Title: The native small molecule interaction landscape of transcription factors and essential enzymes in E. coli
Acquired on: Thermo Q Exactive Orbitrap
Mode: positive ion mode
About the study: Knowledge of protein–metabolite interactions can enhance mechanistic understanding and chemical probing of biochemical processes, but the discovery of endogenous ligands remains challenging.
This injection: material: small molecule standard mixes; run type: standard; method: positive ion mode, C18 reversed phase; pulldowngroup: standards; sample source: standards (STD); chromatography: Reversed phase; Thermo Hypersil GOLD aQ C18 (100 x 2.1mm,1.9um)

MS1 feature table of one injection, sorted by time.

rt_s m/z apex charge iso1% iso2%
213 261.042 4.1e4 - - -
213 349.053 3.8e4 - - -
213 413.266 3.4e4 - - -
213 373.185 3.0e4 - - -
213 428.134 2.7e4 - - -
214 239.036 3.0e5 - - -
214 481.150 2.8e5 1 19 -
214 157.122 2.6e5 - - -
214 435.191 2.5e5 1 28 -
214 685.245 2.4e5 - - -
214 407.159 2.3e5 1 33 -
214 274.060 2.3e5 - - -
214 271.063 2.1e5 - - -
214 323.074 2.1e5 - - -
214 273.101 2.0e5 - - -
214 279.054 2.0e5 - - -
214 305.100 1.8e5 - - -
214 181.122 1.8e5 - - -
214 306.075 1.6e5 - - -
214 227.086 1.6e5 - - -
214 293.023 1.6e5 - - -
214 291.138 1.5e5 - - -
214 247.091 1.4e5 - - -
214 497.114 1.3e5 - - -
214 501.136 1.3e5 - - -
214 223.064 1.3e5 - - -
214 526.095 1.2e5 - - -
214 316.060 1.2e5 - - -
214 374.982 1.2e5 - - -
214 511.091 1.1e5 - - -
214 330.076 1.1e5 - - -
214 293.069 1.1e5 - - -
214 451.188 1.1e5 - - -
214 287.077 1.1e5 - - -
214 554.089 1.0e5 - - -
214 297.081 9.8e4 - - -
214 245.096 9.6e4 - - -
214 449.165 9.5e4 - - -
214 278.055 9.0e4 - - -
214 549.062 8.9e4 - - -
214 243.107 8.3e4 - - -
214 473.193 8.0e4 - - -
214 447.004 7.5e4 - - -
214 291.111 7.1e4 - - -
214 270.055 7.0e4 - - -
214 512.090 6.6e4 - - -
214 591.100 6.2e4 - - -
214 295.068 6.1e4 - - -
214 300.086 5.8e4 - - -
214 304.097 5.8e4 - - -
214 303.052 5.8e4 - - -
214 419.009 5.7e4 - - -
214 255.090 5.4e4 - - -
214 237.021 5.3e4 - - -
214 183.010 5.1e4 - - -
214 256.050 4.8e4 - - -
214 278.099 4.8e4 - - -
214 284.070 4.8e4 - - -
214 255.053 4.7e4 - - -
214 461.019 4.6e4 - - -
214 430.002 4.3e4 - - -
214 370.987 4.1e4 - - -
214 356.972 3.9e4 - - -
214 219.010 3.8e4 - - -
214 334.064 3.5e4 - - -
214 292.070 3.1e4 - - -
214 317.050 3.0e4 - - -
214 243.138 2.6e4 - - -
215 387.178 1.1e5 - - -
215 414.166 9.0e4 - - -
215 358.128 8.9e4 - - -
215 332.070 6.6e4 - - -
215 249.112 5.7e4 - - -
215 489.026 5.4e4 - - -
215 295.020 5.1e4 - - -
215 311.034 4.9e4 - - -
215 281.137 4.6e4 - - -
215 420.016 3.2e4 - - -
215 328.321 2.7e4 - - -
216 215.070 1.5e5 - - -
216 332.128 1.5e5 - - -
216 390.155 1.3e5 - - -
216 277.070 1.2e5 - - -
216 261.024 1.1e5 - - -
216 249.148 1.0e5 - - -
216 267.120 7.6e4 - - -
216 396.980 7.0e4 - - -
216 400.154 6.9e4 - - -
216 278.079 6.0e4 - - -
216 175.115 5.9e4 - - -
216 382.965 5.5e4 - - -
216 364.954 5.1e4 - - -
216 221.044 4.3e4 - - -
216 231.138 4.2e4 - - -
216 169.122 3.8e4 - - -
216 233.081 3.5e4 - - -
216 399.347 3.4e4 - - -
217 348.123 2.5e5 1 25 -
217 255.065 1.8e5 - - -
217 315.086 1.3e5 - - -
217 418.126 1.2e5 - - -
217 450.063 8.5e4 - - -
217 244.097 8.0e4 - - -
217 337.069 7.1e4 - - -
217 230.081 6.1e4 - - -
217 175.039 4.2e4 - - -
217 366.134 3.9e4 - - -
218 364.155 1.4e5 1 32 -
218 361.213 6.4e4 - - -
218 320.092 6.2e4 - - -
218 382.164 6.0e4 - - -
218 318.170 5.9e4 - - -
218 158.027 4.6e4 - - -
218 411.130 4.0e4 - - -
218 236.072 3.0e4 - - -
219 195.080 1.9e5 - - -
219 317.100 1.2e5 - - -
219 290.129 9.1e4 - - -
219 258.112 8.6e4 - - -
219 392.171 6.7e4 - - -
219 494.181 6.6e4 - - -
219 321.134 5.5e4 - - -
219 309.073 3.3e4 - - -
219 649.918 3.3e4 - - -
219 295.928 3.2e4 - - -
219 238.943 3.0e4 - - -
219 209.964 2.9e4 - - -
219 177.993 2.6e4 - - -
219 192.979 2.6e4 - - -
220 287.055 1.3e5 - - -
220 430.151 1.1e5 - - -
220 272.143 9.8e4 - - -
220 180.984 4.9e4 - - -
220 282.883 4.8e4 - - -
220 178.964 4.4e4 - - -
220 356.148 3.8e4 - - -
220 255.159 3.2e4 - - -
220 406.177 3.0e4 - - -
220 159.117 2.8e4 - - -
220 481.817 2.7e4 - - -
221 180.102 3.1e5 - - -
221 414.133 2.5e5 - - -
221 635.938 9.7e4 - - -
221 205.097 7.9e4 - - -
221 388.177 6.2e4 - - -
221 175.075 6.1e4 - - -
221 663.970 5.8e4 - - -
221 212.164 5.7e4 - - -
221 576.207 4.5e4 - - -
222 438.132 1.5e5 - - -
222 423.133 8.5e4 - - -
222 281.081 6.9e4 - - -
222 188.070 5.6e4 - - -
222 581.164 2.9e4 - - -
222 237.111 2.7e4 - - -
223 445.161 2.8e5 - - -
223 357.130 2.6e5 - - -
223 465.144 2.3e5 1 34 -
223 203.038 2.1e5 - - -
223 333.133 2.1e5 - - -
223 347.112 1.7e5 - - -
223 334.141 1.6e5 - - -
223 338.196 1.6e5 - - -
223 235.064 1.0e5 - - -
223 194.118 9.3e4 - - -
223 268.039 8.9e4 - - -
223 250.029 8.7e4 - - -
223 364.940 8.6e4 - - -
223 310.201 6.9e4 - - -
223 296.034 6.4e4 - - -
223 236.024 6.4e4 - - -
223 361.118 6.0e4 - - -
223 290.926 5.0e4 - - -
223 318.279 4.5e4 - - -
223 301.107 4.0e4 - - -
223 369.094 3.7e4 - - -
223 273.147 2.9e4 - - -
223 187.060 2.6e4 - - -
224 451.165 2.3e5 - - -
224 441.118 2.0e5 1 26 -
224 597.087 1.9e5 - - -
224 277.128 1.8e5 - - -
224 189.054 1.8e5 - - -
224 329.102 1.7e5 - - -
224 189.102 1.6e5 - - -
224 425.085 1.2e5 - - -
224 239.085 1.2e5 - - -
224 290.117 1.2e5 - - -
224 201.018 1.1e5 - - -
224 483.017 1.0e5 - - -
224 246.034 9.4e4 - - -
224 351.083 9.3e4 - - -
224 527.091 8.6e4 - - -
224 219.010 8.6e4 - - -
224 513.142 8.5e4 - - -
224 192.995 8.0e4 - - -
224 205.016 7.9e4 - - -
224 564.100 7.5e4 - - -
224 529.113 7.3e4 - - -
224 237.097 6.9e4 - - -
